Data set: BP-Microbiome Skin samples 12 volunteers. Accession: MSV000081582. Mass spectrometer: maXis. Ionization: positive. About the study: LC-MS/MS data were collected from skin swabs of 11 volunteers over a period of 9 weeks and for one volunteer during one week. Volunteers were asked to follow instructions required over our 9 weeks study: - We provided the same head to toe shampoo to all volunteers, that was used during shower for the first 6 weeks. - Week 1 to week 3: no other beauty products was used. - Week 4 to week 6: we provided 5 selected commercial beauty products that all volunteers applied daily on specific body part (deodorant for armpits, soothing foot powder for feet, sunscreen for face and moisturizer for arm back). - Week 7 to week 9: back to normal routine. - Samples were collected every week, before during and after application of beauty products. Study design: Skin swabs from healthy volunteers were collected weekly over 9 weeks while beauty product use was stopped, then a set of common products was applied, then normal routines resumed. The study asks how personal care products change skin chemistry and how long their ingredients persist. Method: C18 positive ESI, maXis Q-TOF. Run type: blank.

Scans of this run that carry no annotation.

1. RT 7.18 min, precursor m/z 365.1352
```text
    365.1388; I=100
    317.8844; I=47
    298.8572; I=39
    273.8959; I=69
    267.1183; I=39
    220.8988; I=53
    216.9194; I=46
    206.9245; I=54
    181.1207; I=39
    158.9582; I=47
```

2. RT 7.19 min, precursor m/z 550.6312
```text
    550.6269; I=100
    537.9922; I=35
    537.0198; I=28
    516.0019; I=27
    504.8058; I=29
    357.1348; I=25
    315.8356; I=31
    216.9223; I=35
    211.2130; I=35
    111.0528; I=24
```

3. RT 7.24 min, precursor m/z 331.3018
```text
    331.3057; I=33
    313.3185; I=32
    313.2938; I=33
    277.1066; I=40
    157.1070; I=30
    149.0635; I=100
    133.1045; I=30
    121.0690; I=33
    119.0173; I=30
    115.0603; I=40
```

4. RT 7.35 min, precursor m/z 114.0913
```text
    114.0897; I=100
    102.0064; I=35
```

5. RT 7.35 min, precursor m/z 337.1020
```text
    337.1020; I=100
    335.1576; I=17
    321.3176; I=20
    311.0248; I=31
    278.1465; I=18
    270.8580; I=19
    225.1173; I=24
    218.9238; I=19
    212.2023; I=21
    133.0999; I=23
```

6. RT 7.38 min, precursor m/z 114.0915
```text
    114.0916; I=100
    95.9182; I=13
```

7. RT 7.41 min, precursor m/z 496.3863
```text
    496.3867; I=100
    452.4203; I=29
    452.3864; I=28
    430.3414; I=34
    414.8702; I=40
    381.0352; I=42
    326.8788; I=29
    311.1790; I=68
    293.7935; I=30
    133.0901; I=35
```

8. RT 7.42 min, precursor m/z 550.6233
```text
    550.6276; I=100
    545.1536; I=25
    481.7866; I=22
    436.9690; I=22
    422.7093; I=25
    402.8240; I=25
    320.2386; I=25
    307.9367; I=22
    298.1746; I=22
    176.1391; I=22
```

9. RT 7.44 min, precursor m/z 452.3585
```text
    452.3615; I=100
    450.1950; I=35
    408.7668; I=44
    408.3362; I=90
    311.2914; I=52
    257.2372; I=38
    213.8533; I=38
    177.1096; I=41
    168.0323; I=36
    109.0965; I=48
```

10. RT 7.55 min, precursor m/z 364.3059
```text
    347.2704; I=84
    347.0338; I=66
    320.2776; I=70
    307.0755; I=77
    253.0866; I=73
    191.8479; I=66
    154.0840; I=84
    152.0967; I=77
    151.0977; I=100
    113.1363; I=91
```

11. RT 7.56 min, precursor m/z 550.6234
```text
    550.6269; I=100
    539.4915; I=20
    529.5094; I=22
    526.9965; I=14
    485.8835; I=18
    469.2587; I=18
    383.9119; I=14
    299.3598; I=14
    181.9455; I=13
    133.0974; I=20
```

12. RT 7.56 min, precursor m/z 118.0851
```text
    118.0868; I=100
    101.8718; I=27
```

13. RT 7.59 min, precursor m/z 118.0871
```text
    118.0868; I=100
    86.2863; I=18
```

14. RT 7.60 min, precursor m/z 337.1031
```text
    337.1063; I=100
    335.3464; I=15
    294.1716; I=19
    284.9272; I=25
    277.1227; I=22
    244.8438; I=17
    242.8385; I=6
    210.8836; I=29
    170.1491; I=32
    80.9468; I=34
```

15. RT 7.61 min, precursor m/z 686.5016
```text
    686.5081; I=100
    484.7623; I=31
    449.7516; I=34
    444.3632; I=35
    359.2640; I=38
    338.7954; I=45
    278.9026; I=34
    264.1600; I=46
    253.8683; I=31
    177.1086; I=39
```

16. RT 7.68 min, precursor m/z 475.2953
```text
    475.3001; I=100
    420.2359; I=50
    419.2371; I=86
    364.1721; I=33
    363.2047; I=32
    363.1688; I=93
    308.1214; I=39
    307.1072; I=83
    252.0583; I=32
    251.0479; I=95
```

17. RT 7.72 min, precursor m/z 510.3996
```text
    510.4015; I=100
    487.6906; I=29
    306.8875; I=23
    301.2684; I=24
    283.1617; I=24
    238.9049; I=32
    228.1937; I=22
    223.1470; I=26
    221.1677; I=24
    140.0714; I=26
```

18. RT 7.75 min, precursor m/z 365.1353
```text
    365.1352; I=100
    347.3155; I=44
    336.8957; I=31
    242.9378; I=37
    226.9583; I=41
    206.8845; I=5
    164.9235; I=43
    101.0549; I=33
```

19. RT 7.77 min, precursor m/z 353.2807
```text
    337.2023; I=79
    332.3191; I=93
    292.8234; I=68
    226.9483; I=76
    214.0975; I=68
    206.8760; I=78
    141.0684; I=91
    95.0324; I=100
    80.9463; I=96
    79.0173; I=66
```

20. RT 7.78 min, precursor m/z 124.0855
```text
    124.0851; I=100
    100.0324; I=44
    91.8884; I=5
    91.0272; I=31
```

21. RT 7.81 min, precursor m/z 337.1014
```text
    337.1051; I=100
    335.2518; I=20
    320.2740; I=21
    297.8346; I=23
    293.2416; I=23
    235.2990; I=3
    209.1235; I=35
    194.9219; I=26
    83.0251; I=27
```

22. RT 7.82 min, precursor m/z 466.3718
```text
    466.3707; I=39
    450.4559; I=39
    422.3525; I=100
    421.3635; I=39
    381.3571; I=52
    236.1597; I=44
    196.8695; I=44
    185.8869; I=42
    177.1033; I=41
    106.0736; I=43
```

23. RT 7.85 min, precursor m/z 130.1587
```text
    130.1590; I=100
    111.0172; I=33
```

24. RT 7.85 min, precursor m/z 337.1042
```text
    337.1068; I=100
    335.1828; I=40
    328.9161; I=34
    319.2859; I=26
    300.1171; I=5
    296.1321; I=46
    284.0958; I=5
    190.8964; I=19
    179.0984; I=48
    151.1030; I=71
```

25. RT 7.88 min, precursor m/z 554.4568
```text
    554.4590; I=100
    552.6260; I=57
    551.6277; I=64
    551.3719; I=24
    538.4371; I=31
    537.4229; I=34
    327.2022; I=34
    301.2113; I=33
    256.9564; I=25
    133.0837; I=45
```

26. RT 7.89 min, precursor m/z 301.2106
```text
    301.2123; I=100
    283.2620; I=22
    258.2390; I=30
    228.8819; I=29
    228.1276; I=29
    213.9170; I=32
    208.1129; I=19
    184.8936; I=44
    184.0835; I=38
```

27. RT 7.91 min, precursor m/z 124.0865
```text
    124.0856; I=100
    107.0609; I=35
```

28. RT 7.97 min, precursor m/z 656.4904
```text
    642.5583; I=91
    611.1747; I=63
    546.8157; I=76
    393.0840; I=87
    338.1040; I=100
    277.8179; I=60
    178.1126; I=81
    140.0641; I=99
    132.9919; I=79
    129.9558; I=84
```

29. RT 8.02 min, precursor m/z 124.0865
```text
    124.0887; I=100
    103.7485; I=3
```

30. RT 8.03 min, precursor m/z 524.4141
```text
    524.4135; I=100
    508.4479; I=20
    479.3679; I=19
    384.7734; I=21
    252.8970; I=21
    252.8717; I=22
    251.1960; I=19
    250.9975; I=19
    239.1508; I=18
    184.8909; I=17
```

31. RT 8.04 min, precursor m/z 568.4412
```text
    568.4433; I=100
    540.0275; I=66
    428.7716; I=41
    419.2464; I=43
    362.9294; I=40
    344.8156; I=42
    327.2045; I=56
    226.9462; I=41
    177.1113; I=44
    169.1963; I=43
```

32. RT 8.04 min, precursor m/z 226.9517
```text
    226.9492; I=27
    225.0247; I=24
    183.9892; I=37
    161.9804; I=63
    158.9661; I=37
    145.9477; I=26
    133.9750; I=33
    105.0687; I=54
    90.9759; I=100
    80.9462; I=39
```

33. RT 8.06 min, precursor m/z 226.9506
```text
    203.9357; I=24
    202.9971; I=35
    158.9611; I=42
    117.9764; I=30
    99.0407; I=32
    90.9759; I=100
```

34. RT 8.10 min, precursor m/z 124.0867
```text
    124.0875; I=100
    93.9502; I=22
```

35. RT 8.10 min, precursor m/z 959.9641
```text
    959.9597; I=100
    928.6201; I=22
    766.5272; I=21
    742.5832; I=26
    605.3707; I=21
    596.5988; I=24
    483.3369; I=21
    397.2853; I=32
    264.9330; I=22
    140.0691; I=36
```

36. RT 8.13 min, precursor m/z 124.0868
```text
    124.0882; I=100
    89.1047; I=2
```

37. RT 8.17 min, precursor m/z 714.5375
```text
    714.5323; I=100
    673.9131; I=25
    465.2800; I=32
    451.6639; I=27
    333.0973; I=25
    312.2812; I=26
    311.2843; I=25
    309.1870; I=23
    161.0811; I=30
    134.0971; I=29
```

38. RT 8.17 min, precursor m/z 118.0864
```text
    118.0853; I=100
    108.0174; I=50
```

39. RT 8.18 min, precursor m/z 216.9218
```text
    210.4251; I=6
    148.9385; I=62
    90.9779; I=49
    90.4893; I=100
```

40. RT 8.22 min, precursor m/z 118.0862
```text
    118.1859; I=14
    118.0867; I=100
```

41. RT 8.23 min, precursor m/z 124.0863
```text
    124.0867; I=100
    105.0178; I=38
```

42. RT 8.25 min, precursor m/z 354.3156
```text
    354.3180; I=100
    331.3027; I=41
    318.9484; I=39
    313.2828; I=53
    226.9535; I=42
    218.9176; I=54
    217.0422; I=34
    216.9192; I=38
    213.1385; I=40
    83.0849; I=43
```

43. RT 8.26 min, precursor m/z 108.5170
```text
    108.5169; I=100
    98.0086; I=47
    97.0114; I=37
    90.5024; I=48
```

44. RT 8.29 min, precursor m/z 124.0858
```text
    124.0854; I=100
    106.0675; I=11
```

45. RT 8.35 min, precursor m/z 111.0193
```text
    111.0203; I=100
    109.0174; I=46
    106.0150; I=46
    104.0158; I=49
    100.0118; I=90
    98.0057; I=97
    97.0071; I=67
    92.9470; I=41
    91.9721; I=43
    89.0052; I=73
```

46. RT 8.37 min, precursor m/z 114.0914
```text
    114.0909; I=100
    90.0001; I=46
```

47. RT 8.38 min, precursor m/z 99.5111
```text
    99.5119; I=32
    97.0094; I=100
```

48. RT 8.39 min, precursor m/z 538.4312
```text
    536.6273; I=74
    521.4380; I=100
    387.3351; I=69
    366.8429; I=73
    329.1717; I=76
    313.2473; I=67
    261.1025; I=63
    226.8740; I=63
    200.9542; I=63
    89.0689; I=67
```

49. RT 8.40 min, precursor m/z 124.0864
```text
    124.0865; I=100
    86.1551; I=20
```

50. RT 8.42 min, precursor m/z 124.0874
```text
    124.0879; I=100
    124.0353; I=28
    123.9645; I=19
    123.0918; I=26
```

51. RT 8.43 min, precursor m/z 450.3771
```text
    448.2688; I=40
    425.8291; I=44
    405.3622; I=100
    358.8308; I=38
    301.3166; I=37
    223.1531; I=58
    196.1216; I=54
    133.0833; I=40
    107.9615; I=56
    89.0565; I=38
```

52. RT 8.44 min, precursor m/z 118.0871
```text
    118.0852; I=100
    113.9625; I=37
```

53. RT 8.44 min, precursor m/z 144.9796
```text
    144.9807; I=96
    121.9644; I=100
    117.9568; I=53
    85.0718; I=18
```

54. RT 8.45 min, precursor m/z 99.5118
```text
    99.5131; I=97
    97.0103; I=100
    88.0010; I=86
```

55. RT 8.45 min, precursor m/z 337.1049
```text
    337.1028; I=100
    335.2846; I=35
    334.3934; I=24
    319.2360; I=24
    308.9140; I=28
    290.2062; I=35
    267.0921; I=28
    190.9018; I=36
    135.0817; I=35
    133.0860; I=61
```

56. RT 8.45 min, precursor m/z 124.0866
```text
    124.0857; I=100
    124.0368; I=75
    124.0154; I=37
    123.0940; I=44
```

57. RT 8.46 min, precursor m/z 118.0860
```text
    118.1966; I=11
    118.0857; I=100
    117.9590; I=31
    117.0625; I=32
```

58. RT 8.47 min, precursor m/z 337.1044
```text
    337.1051; I=100
    322.2483; I=19
    274.0869; I=24
    269.8611; I=22
    252.8782; I=19
    242.8512; I=24
    151.0994; I=26
    133.0861; I=20
    88.0719; I=22
    87.0414; I=19
```

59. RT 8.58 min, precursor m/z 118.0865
```text
    118.0854; I=100
    100.2033; I=5
    99.5100; I=34
```

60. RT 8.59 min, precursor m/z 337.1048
```text
    337.1052; I=100
    335.1828; I=29
    319.2716; I=24
    318.3062; I=17
    300.7993; I=28
    267.1988; I=30
    266.1963; I=22
    184.8855; I=23
    128.1043; I=15
    90.9892; I=50
```

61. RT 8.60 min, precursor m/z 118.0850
```text
    118.0848; I=100
```

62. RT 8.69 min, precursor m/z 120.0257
```text
    112.0143; I=41
    109.0217; I=36
    108.5138; I=100
```

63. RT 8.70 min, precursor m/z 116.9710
```text
    116.9702; I=100
    98.0697; I=75
```

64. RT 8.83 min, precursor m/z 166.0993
```text
    155.0207; I=89
    150.0954; I=100
    126.0918; I=9
    125.0715; I=63
    124.0841; I=76
```

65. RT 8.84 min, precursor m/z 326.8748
```text
    285.2898; I=40
    261.8947; I=67
    204.8479; I=40
    200.9460; I=55
    176.1153; I=59
    175.1301; I=46
    158.9623; I=44
    135.0055; I=40
    91.0024; I=46
    90.9773; I=100
```

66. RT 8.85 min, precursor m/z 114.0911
```text
    114.0928; I=100
    110.5140; I=41
    99.0090; I=29
    97.8749; I=3
```

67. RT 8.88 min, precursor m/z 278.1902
```text
    278.1930; I=100
    261.8969; I=34
    243.8992; I=45
    233.1349; I=75
    206.0875; I=43
    150.0175; I=50
    149.0258; I=72
    140.0667; I=50
    97.1015; I=47
    80.9462; I=49
```

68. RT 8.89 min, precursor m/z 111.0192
```text
    109.0134; I=68
    97.0232; I=37
    97.0095; I=100
    88.9977; I=68
    88.0047; I=60
```

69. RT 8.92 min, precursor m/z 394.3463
```text
    394.3455; I=100
    350.2966; I=16
    240.9124; I=22
    226.9502; I=25
    182.9014; I=16
    172.1256; I=14
    158.9560; I=15
    149.0177; I=14
    126.0515; I=18
    107.9615; I=18
```

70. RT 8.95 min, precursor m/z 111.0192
```text
    111.0193; I=13
    107.0197; I=18
    106.0143; I=38
    101.8559; I=19
    100.0122; I=100
    98.9596; I=39
    98.0107; I=17
    97.0077; I=36
    89.0034; I=47
    88.0066; I=44
```

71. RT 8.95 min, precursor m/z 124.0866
```text
    124.0879; I=100
    107.0650; I=17
```

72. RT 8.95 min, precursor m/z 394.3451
```text
    394.3497; I=100
    324.6759; I=57
    279.0291; I=41
    226.9614; I=42
    189.1291; I=48
    177.0110; I=41
    171.1205; I=49
    151.1007; I=39
    149.0259; I=42
    90.9798; I=42
```

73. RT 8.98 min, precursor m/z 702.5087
```text
    495.3018; I=51
    482.3672; I=53
    371.0934; I=67
    352.8202; I=55
    312.3007; I=51
    281.1316; I=50
    226.9477; I=51
    216.9253; I=100
    117.0918; I=55
    97.0663; I=65
```

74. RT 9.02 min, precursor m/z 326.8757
```text
    325.2271; I=31
    325.1483; I=29
    286.9035; I=29
    261.8966; I=27
    243.8834; I=34
    235.8969; I=29
    226.1889; I=33
    158.9642; I=98
    141.0753; I=44
    90.9777; I=100
```

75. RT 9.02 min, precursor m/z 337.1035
```text
    337.1053; I=77
    321.2636; I=49
    303.2969; I=49
    303.2311; I=47
    237.8765; I=41
    223.9968; I=36
    200.9515; I=100
    190.8999; I=40
    135.0031; I=45
    90.9758; I=44
```

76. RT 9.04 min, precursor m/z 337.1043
```text
    337.1026; I=100
    321.8481; I=34
    254.2484; I=31
    217.0830; I=26
    214.2193; I=27
    190.9017; I=34
    189.0877; I=39
    151.0955; I=44
    130.0532; I=27
    90.9834; I=29
```

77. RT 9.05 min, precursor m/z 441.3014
```text
    441.3058; I=100
    412.1490; I=23
    352.7935; I=26
    351.8084; I=23
    310.8209; I=27
    306.8941; I=19
    284.9102; I=20
    239.0429; I=30
    190.9007; I=29
    182.8931; I=20
```

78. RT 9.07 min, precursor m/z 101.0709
```text
    101.0722; I=100
    98.0034; I=32
```

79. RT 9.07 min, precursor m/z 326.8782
```text
    284.9341; I=34
    261.8969; I=28
    233.8864; I=27
    188.9158; I=29
    184.8909; I=25
    158.9614; I=100
    136.1235; I=29
    118.9695; I=33
    116.9766; I=38
    90.9735; I=28
```

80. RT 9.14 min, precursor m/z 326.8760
```text
    325.2132; I=31
    311.1824; I=40
    261.8973; I=74
    245.8777; I=36
    217.8837; I=47
    177.1114; I=44
    158.9862; I=38
    158.9665; I=100
    124.9648; I=39
    90.9753; I=77
```

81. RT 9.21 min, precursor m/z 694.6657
```text
    677.6713; I=100
    676.6571; I=60
    469.3585; I=50
    310.3207; I=49
    280.2662; I=68
    278.2826; I=44
    269.7110; I=42
    268.1820; I=46
    175.1329; I=72
    102.0767; I=41
```

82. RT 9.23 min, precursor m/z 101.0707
```text
    101.0716; I=100
    93.6326; I=26
    89.0147; I=26
    78.3086; I=19
```

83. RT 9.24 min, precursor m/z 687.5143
```text
    687.5178; I=61
    684.8410; I=27
    679.4880; I=27
    552.1664; I=29
    430.2799; I=28
    412.9858; I=28
    352.7906; I=45
    312.2988; I=52
    311.2941; I=100
    190.9063; I=46
```

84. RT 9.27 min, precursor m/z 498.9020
```text
    478.3193; I=45
    453.4015; I=45
    363.9325; I=55
    295.7011; I=52
    294.9359; I=48
    285.8133; I=100
    284.8166; I=58
    226.9482; I=63
    184.8893; I=42
    158.9671; I=46
```

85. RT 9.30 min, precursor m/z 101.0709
```text
    101.0712; I=100
    100.5056; I=36
```

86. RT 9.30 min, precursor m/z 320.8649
```text
    319.2331; I=26
    319.1159; I=47
    309.2607; I=5
    261.1161; I=43
    252.8752; I=100
    184.8857; I=42
```

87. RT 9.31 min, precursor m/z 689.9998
```text
    689.9995; I=34
    687.5198; I=62
    569.9224; I=28
    353.9342; I=37
    312.2946; I=53
    311.2960; I=100
    284.8103; I=27
    226.9547; I=36
    176.1394; I=30
    137.1135; I=32
```

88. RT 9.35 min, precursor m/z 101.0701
```text
    101.0718; I=100
    98.0046; I=26
```

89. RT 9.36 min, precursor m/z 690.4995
```text
    690.4979; I=25
    688.5563; I=18
    688.0146; I=40
    687.5142; I=40
    410.4236; I=17
    312.2961; I=23
    311.2939; I=100
    285.8203; I=16
    236.8076; I=15
    196.8638; I=15
```

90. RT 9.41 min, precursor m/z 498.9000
```text
    497.3882; I=57
    384.7738; I=50
    367.2665; I=47
    319.2863; I=58
    295.1412; I=47
    285.8108; I=53
    284.8076; I=100
    216.9371; I=45
    182.9016; I=45
    117.0950; I=41
```

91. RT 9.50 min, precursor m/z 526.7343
```text
    390.3349; I=92
    384.7232; I=62
    353.1380; I=66
    345.7764; I=65
    208.9055; I=61
    191.8992; I=69
    190.9049; I=62
    182.9017; I=77
    133.0839; I=69
    132.9899; I=100
```

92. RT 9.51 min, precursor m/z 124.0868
```text
    124.0873; I=100
    99.0051; I=9
```

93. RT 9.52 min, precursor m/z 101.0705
```text
    101.3950; I=12
    101.0724; I=100
    100.6996; I=4
    100.5121; I=20
```

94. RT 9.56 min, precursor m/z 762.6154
```text
    762.6215; I=100
    760.6747; I=46
    710.5516; I=39
    692.5709; I=36
    545.3942; I=37
    369.3907; I=41
    158.9609; I=51
    113.1299; I=34
    95.0845; I=34
    93.0715; I=34
```

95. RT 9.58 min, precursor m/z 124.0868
```text
    124.0871; I=100
    105.9509; I=9
```

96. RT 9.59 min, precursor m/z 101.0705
```text
    101.0714; I=100
    97.0252; I=2
```

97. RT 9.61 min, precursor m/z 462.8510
```text
    444.1875; I=32
    414.7487; I=43
    360.7843; I=37
    331.0540; I=26
    298.8099; I=43
    260.1209; I=44
    226.9540; I=100
    196.0894; I=46
    184.8801; I=27
    158.9636; I=88
```

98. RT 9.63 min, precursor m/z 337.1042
```text
    322.3802; I=50
    272.0861; I=48
    268.9604; I=44
    200.9855; I=53
    200.9545; I=57
    190.9047; I=100
    151.0981; I=67
    116.0239; I=89
    101.0670; I=64
    82.9437; I=86
```

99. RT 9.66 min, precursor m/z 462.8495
```text
    336.8665; I=32
    226.9515; I=37
    201.8941; I=33
    200.9518; I=22
    182.8934; I=21
    158.9636; I=100
    156.1416; I=36
    113.1280; I=25
    96.9214; I=25
    90.9756; I=30
```

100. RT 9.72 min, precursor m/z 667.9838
```text
    667.9855; I=24
    476.4129; I=17
    402.9477; I=21
    389.2120; I=15
    312.2980; I=30
    311.2936; I=100
    285.8196; I=16
    282.2727; I=15
    226.9528; I=15
    198.0904; I=18
```

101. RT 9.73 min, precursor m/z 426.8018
```text
    310.8396; I=31
    306.9016; I=35
    296.8579; I=36
    289.9119; I=41
    284.8033; I=38
    259.8902; I=48
    242.8497; I=36
    102.0706; I=42
    90.9949; I=36
    90.9734; I=100
```

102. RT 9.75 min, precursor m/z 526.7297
```text
    524.4180; I=71
    482.8517; I=58
    342.7956; I=50
    340.7670; I=49
    318.8492; I=54
    192.9045; I=49
    191.9085; I=54
    190.8994; I=100
    184.8923; I=68
    90.0661; I=62
```

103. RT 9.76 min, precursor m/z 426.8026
```text
    425.2716; I=35
    396.9247; I=35
    369.2498; I=35
    369.0779; I=44
    367.7920; I=39
    310.8283; I=32
    260.8845; I=33
    257.9549; I=36
    225.0426; I=45
    90.9751; I=100
```

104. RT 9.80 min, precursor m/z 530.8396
```text
    414.7856; I=46
    364.8362; I=49
    294.9312; I=56
    243.9430; I=55
    227.9568; I=57
    226.9517; I=100
    210.8898; I=47
    201.8716; I=50
    190.8994; I=43
    158.9624; I=78
```

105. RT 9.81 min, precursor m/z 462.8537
```text
    421.2473; I=41
    348.8768; I=32
    346.7932; I=34
    326.8713; I=30
    229.0022; I=30
    226.9540; I=90
    214.9417; I=40
    182.8880; I=30
    158.9646; I=100
    120.9902; I=36
```

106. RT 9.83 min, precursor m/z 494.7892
```text
    450.3802; I=49
    449.0775; I=49
    326.8810; I=48
    284.8266; I=50
    242.8442; I=46
    239.1815; I=48
    190.9026; I=83
    184.8863; I=59
    175.1037; I=49
    158.9661; I=100
```

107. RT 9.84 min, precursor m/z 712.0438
```text
    712.0535; I=72
    709.9968; I=44
    704.4828; I=49
    525.8431; I=42
    519.3809; I=41
    488.3366; I=40
    311.2911; I=100
    284.8068; I=69
    218.9238; I=44
    137.1087; I=38
```

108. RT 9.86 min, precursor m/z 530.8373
```text
    524.3398; I=17
    460.9250; I=14
    409.7882; I=16
    295.9613; I=14
    294.9347; I=28
    260.9039; I=16
    256.9725; I=17
    226.9545; I=100
    200.9602; I=15
    158.9623; I=23
```

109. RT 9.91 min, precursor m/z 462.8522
```text
    296.9028; I=43
    256.9605; I=50
    228.9605; I=44
    226.9514; I=100
    200.9569; I=43
    190.9269; I=50
    188.1027; I=50
    133.0885; I=45
    127.1522; I=45
    90.9760; I=44
```

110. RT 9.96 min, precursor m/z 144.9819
```text
    144.9797; I=100
    139.9303; I=16
    138.9889; I=25
    131.9716; I=21
    125.9847; I=19
    125.9311; I=18
    121.9660; I=74
    116.1096; I=23
    100.1099; I=20
    84.9600; I=24
```

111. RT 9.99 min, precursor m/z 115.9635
```text
    115.9672; I=49
    114.0198; I=48
    113.9604; I=46
    113.9455; I=32
    99.9448; I=23
    97.9693; I=40
    92.9988; I=61
    74.9346; I=100
```

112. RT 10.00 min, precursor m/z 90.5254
```text
    88.0228; I=100
    87.0032; I=25
    79.0174; I=15
    78.8936; I=4
    77.9974; I=8
```
